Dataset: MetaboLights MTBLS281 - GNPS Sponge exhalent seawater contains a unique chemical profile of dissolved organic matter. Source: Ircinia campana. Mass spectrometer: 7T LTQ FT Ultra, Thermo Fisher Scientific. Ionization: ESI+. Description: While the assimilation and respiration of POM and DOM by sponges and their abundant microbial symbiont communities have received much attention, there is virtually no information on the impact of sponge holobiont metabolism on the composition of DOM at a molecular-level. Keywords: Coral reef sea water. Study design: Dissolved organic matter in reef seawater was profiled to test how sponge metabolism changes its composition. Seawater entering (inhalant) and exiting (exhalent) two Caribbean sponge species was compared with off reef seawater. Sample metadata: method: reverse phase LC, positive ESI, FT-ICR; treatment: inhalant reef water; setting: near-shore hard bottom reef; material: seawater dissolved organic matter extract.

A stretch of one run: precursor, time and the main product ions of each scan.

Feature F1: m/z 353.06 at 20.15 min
strong (>30%): 334.9923
medium (5-30%): 307.0557 317.1221 334.1309
weak (<5%): 265.2607 306.2930 308.0454 309.0848 321.2194 336.1783

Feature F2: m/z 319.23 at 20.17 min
strong (>30%): 301.0907
medium (5-30%): 217.0887 255.2105 273.0338 283.1169 302.0895
weak (<5%): 199.2510 245.0483 274.2361 275.1934

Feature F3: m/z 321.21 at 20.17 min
strong (>30%): 303.1239
medium (5-30%): 257.1682 267.0935 274.9766 276.1216 277.2229 285.0258
weak (<5%): 288.9895 293.2096 304.1362

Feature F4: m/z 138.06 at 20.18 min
strong (>30%): 95.9364 96.9250 109.9935 119.8813
medium (5-30%): 82.0719 93.0869 111.1198 121.0545 126.8683

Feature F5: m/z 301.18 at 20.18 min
strong (>30%): 283.0209
medium (5-30%): 227.2188 241.2027 255.1008 256.3154 265.1563 268.9595 273.1158 283.9918
weak (<5%): 258.0874

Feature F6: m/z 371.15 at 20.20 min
strong (>30%): 246.0460 339.1275 353.0914
medium (5-30%): 245.0853 311.2649 321.1181 325.2030 329.2208 335.0998 352.1568

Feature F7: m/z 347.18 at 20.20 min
strong (>30%): 329.0263
medium (5-30%): 219.0631 223.2049 283.1479 287.1433 301.0976 303.0670 311.2593 319.1763 328.2281

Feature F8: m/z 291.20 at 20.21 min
strong (>30%): 273.0728
medium (5-30%): 165.0461 203.0366 229.1221 231.1335 245.2367 255.0707 259.1213 263.1355 274.1906

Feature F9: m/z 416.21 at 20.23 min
strong (>30%): 371.1382 398.0958 399.0293
medium (5-30%): 281.2340 339.1098 352.1405 357.2266 358.2349 369.9886 371.9020

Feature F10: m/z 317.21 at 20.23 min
strong (>30%): 299.0583
medium (5-30%): 189.0922 255.2034 257.0600 261.1136 271.1765 273.2377 274.9730 281.1848 288.8315

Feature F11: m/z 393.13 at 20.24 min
strong (>30%): 375.2025
medium (5-30%): 209.0794 268.1418 329.0330 333.1371 347.2205 357.1783 361.0952 365.0385 374.1747

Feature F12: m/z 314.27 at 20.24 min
strong (>30%): 296.1705
medium (5-30%): 158.1192 267.9608 269.0300 278.2082 286.0532 297.1155
weak (<5%): 186.8832 282.0632 287.0905

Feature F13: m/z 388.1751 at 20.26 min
strong (>30%): 371.0233
medium (5-30%): 321.1711 339.1383 370.1656
weak (<5%): 246.0089 324.0718 342.1182 344.1958 352.1524 353.0247

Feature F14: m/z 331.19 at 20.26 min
strong (>30%): 313.1915
medium (5-30%): 285.1111 295.2161
weak (<5%): 243.1297 249.1257 267.0686 268.9535 271.0766 287.1234 312.6701

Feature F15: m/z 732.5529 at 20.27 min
strong (>30%): 357.3003 385.3915 395.2960 586.0109 605.4376 660.3454 688.2805 714.1093 714.6998 715.2665

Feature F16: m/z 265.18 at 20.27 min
strong (>30%): 247.1684
medium (5-30%): 187.1728 201.2251 205.1927 219.0989 220.0138 223.0679 228.9927 236.9876 248.0796

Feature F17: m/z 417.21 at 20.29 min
strong (>30%): 399.1753
medium (5-30%): 267.1472 321.2080 343.3505 371.1021 373.2990 381.2370 398.2602 400.0656 402.0634

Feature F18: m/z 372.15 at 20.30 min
strong (>30%): 246.1181 247.0492 339.0806 340.1046 353.1364 354.1156
medium (5-30%): 245.2559 322.0696 325.9988 335.1344

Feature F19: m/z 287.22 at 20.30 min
strong (>30%): 269.1534
medium (5-30%): 149.1551 227.0495 231.0962 240.9922 244.0331 245.1463 251.0223 259.1075 270.2281

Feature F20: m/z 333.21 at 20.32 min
strong (>30%): 315.1377
medium (5-30%): 271.1378 276.9434 287.1715 297.2248 301.2724 316.1573
weak (<5%): 259.1624 273.1337 289.1969

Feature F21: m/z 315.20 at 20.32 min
strong (>30%): 297.0844
medium (5-30%): 240.9986 251.1646 255.1816 269.1405 273.2074 279.1765 287.0744 298.0772
weak (<5%): 217.0631

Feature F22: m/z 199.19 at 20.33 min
strong (>30%): 111.0605 180.8876
medium (5-30%): 83.0303 84.0184 95.0690 129.1149 153.0109 157.0489 171.0927 181.9298

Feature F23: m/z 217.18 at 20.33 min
strong (>30%): 175.0769 199.0516
medium (5-30%): 119.0199 157.0664 159.1754 161.0580 171.1698 173.0996 189.0939 202.1052

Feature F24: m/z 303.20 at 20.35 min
strong (>30%): 285.0682
medium (5-30%): 241.2184 242.1033 243.1534 247.0183 256.7213 257.2312 261.1979 267.1212 286.2220

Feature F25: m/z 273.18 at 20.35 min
strong (>30%): 255.1277
medium (5-30%): 167.0213 213.0640 217.1550 226.9591 229.2202 237.0137 241.0100 245.2025 256.0215

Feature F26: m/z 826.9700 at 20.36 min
strong (>30%): 562.9711 730.2197 746.0911 767.7823 768.7443 782.1335 790.8304 808.3130 809.1832 809.9873

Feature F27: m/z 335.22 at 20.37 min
strong (>30%): 317.0934
medium (5-30%): 271.1490 275.1190 289.1284 299.2448 307.1676 318.2351
weak (<5%): 217.2060 281.1804 290.2361

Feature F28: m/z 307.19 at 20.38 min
strong (>30%): 289.1453
medium (5-30%): 243.2030 261.1824 265.1903 271.0901 290.1982 307.1863
weak (<5%): 247.0906 263.2172 274.9868

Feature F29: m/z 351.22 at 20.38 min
strong (>30%): 333.0396
medium (5-30%): 221.2168 259.1664 277.2177 291.0942 305.1531 315.2131 319.1005 323.2104 334.1033

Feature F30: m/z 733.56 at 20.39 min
strong (>30%): 328.1695 509.0683 651.1434 657.6058 714.8099
medium (5-30%): 671.2628 685.8289 688.2141 695.7296 696.7851

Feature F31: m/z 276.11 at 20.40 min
strong (>30%): 258.0877
medium (5-30%): 204.1998 216.1481 230.0619 230.9572 232.1863 233.0572 248.1505 257.1350 259.1176

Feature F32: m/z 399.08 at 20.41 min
strong (>30%): 381.0421
medium (5-30%): 225.1932 253.1947 254.1157 271.0423 272.2492 335.3417 353.1288 363.0809 380.1727

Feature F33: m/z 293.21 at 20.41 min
strong (>30%): 275.0222
medium (5-30%): 219.1534 220.1648 233.2247 237.1209 247.1784 249.1699 256.9850 265.1209 276.1410

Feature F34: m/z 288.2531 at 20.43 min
strong (>30%): 105.9815 227.1460 270.1208
medium (5-30%): 88.0068
weak (<5%): 228.0072 242.0499 246.1761 270.8991

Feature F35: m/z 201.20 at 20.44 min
strong (>30%): 70.8817 71.9352 159.0878 160.1071 173.0708 183.0379
medium (5-30%): 85.0979 85.9739 145.0298 157.1724

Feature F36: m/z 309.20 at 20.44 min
strong (>30%): 291.0609
medium (5-30%): 235.1971 247.1522 249.0530 263.0300 267.1806 273.0627 281.2336 290.1277 292.1738

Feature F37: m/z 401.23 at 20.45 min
strong (>30%): 383.0352
medium (5-30%): 273.1123 285.1169 337.1507 341.1759 355.1836 357.1997 365.2487 369.2465 384.2742

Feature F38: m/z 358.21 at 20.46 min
strong (>30%): 312.1323 340.0506
medium (5-30%): 215.0027 231.9936 313.2124 341.0344
weak (<5%): 144.1122 169.0452 186.0343 339.1547

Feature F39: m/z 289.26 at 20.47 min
strong (>30%): 105.9797 271.0826
medium (5-30%): 107.0072 227.1359 228.1614 230.0309 233.2534 243.1705 244.2097 253.1259

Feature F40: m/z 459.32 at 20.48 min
strong (>30%): 441.1299
medium (5-30%): 331.1170 332.1930 343.2833 395.2354 414.3032 415.3641 423.1352 426.9977 442.1114

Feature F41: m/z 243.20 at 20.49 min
strong (>30%): 225.0365
medium (5-30%): 197.1620 201.0146 206.9905 215.1643 225.9857
weak (<5%): 172.1901 173.0186 183.0283 187.1276

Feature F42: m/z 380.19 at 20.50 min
strong (>30%): 317.2198 336.2295 362.1471
medium (5-30%): 167.1067 168.1393 320.0164 334.1464 335.1050 344.1685 363.1009

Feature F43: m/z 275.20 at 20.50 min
strong (>30%): 257.1002
medium (5-30%): 201.1339 215.1697 219.2527 220.2289 229.2078 231.2220 239.0982 247.1571 258.0909

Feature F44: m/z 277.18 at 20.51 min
strong (>30%): 259.0429
medium (5-30%): 217.0286 220.9495 231.0535 233.2464 235.1186 241.0562 245.1678 249.0684 260.1334

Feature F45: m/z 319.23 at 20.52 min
strong (>30%): 301.1292
medium (5-30%): 235.0645 245.1347 255.2363 273.0241 277.1370 283.0912 290.9930
weak (<5%): 259.1979 302.1507

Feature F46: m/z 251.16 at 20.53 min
strong (>30%): 182.0409
medium (5-30%): 181.0506 191.1413 205.1338 233.0408 234.1137
weak (<5%): 134.9998 163.1440 195.2515 222.9323

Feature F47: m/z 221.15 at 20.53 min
strong (>30%): 161.0818 203.0694
medium (5-30%): 133.1512 145.0240 163.0327 175.0483 177.0513 179.2024 185.1033 204.0634

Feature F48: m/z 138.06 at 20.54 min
strong (>30%): 95.9636 96.9727
medium (5-30%): 119.9978 120.9226
weak (<5%): 83.9558 94.0453

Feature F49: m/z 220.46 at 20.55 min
strong (>30%): 161.0981 202.0188 203.0956
medium (5-30%): 151.1221 174.8981 176.1281 179.1469 192.0597 193.0134 203.9326

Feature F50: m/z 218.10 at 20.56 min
strong (>30%): 126.0080 167.9805 185.9627 199.9350
medium (5-30%): 136.1603 176.0332 176.8542 182.1954 189.8682 200.9571

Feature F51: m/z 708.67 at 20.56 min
strong (>30%): 370.9062 404.2663 455.7581 482.8694 581.6422 605.0749 614.3673 664.3435 690.2786 691.0816

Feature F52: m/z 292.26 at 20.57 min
strong (>30%): 219.1344 274.1320
medium (5-30%): 134.1423 157.1307 213.2204 232.1367 246.0928 247.2351 256.1730 275.1651

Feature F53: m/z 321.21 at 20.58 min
strong (>30%): 303.0663
medium (5-30%): 275.0889 279.1349 285.0958 292.9837 303.9532
weak (<5%): 187.1437 246.9847 257.0892 265.2701

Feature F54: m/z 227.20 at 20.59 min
strong (>30%): 191.1716 209.1652
medium (5-30%): 98.9838 126.9915 166.8900 167.9064 185.1278 199.0655
weak (<5%): 95.0744 135.0422

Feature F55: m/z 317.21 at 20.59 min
strong (>30%): 299.1661
medium (5-30%): 173.0463 189.1052 233.1344 253.2520 255.2185 257.1091 271.1891 281.3134 289.1736

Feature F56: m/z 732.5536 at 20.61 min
strong (>30%): 421.3516 434.9491 605.4097 633.3574 636.9229 688.3930 695.9392 714.2365
medium (5-30%): 375.2351 590.5341

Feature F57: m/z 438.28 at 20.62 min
strong (>30%): 327.0347 375.1371 393.0052 420.1810 420.9850
medium (5-30%): 153.1608 311.1714 391.9655 401.4917 419.4856

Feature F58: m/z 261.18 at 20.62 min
strong (>30%): 126.1171 185.0548 197.0557 198.2492 243.0512
medium (5-30%): 114.8927 160.9702 215.0827 217.1732 219.0050

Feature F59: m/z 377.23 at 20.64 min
strong (>30%): 359.1270
medium (5-30%): 313.1783 315.2261 317.2397 331.1571 333.1256 335.0948 341.0060 358.2360 360.2386

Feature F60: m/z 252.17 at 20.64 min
strong (>30%): 182.0167 183.0944
medium (5-30%): 181.1380 195.1695 196.0499 234.0413
weak (<5%): 123.0785 164.1758 193.0647 206.1645
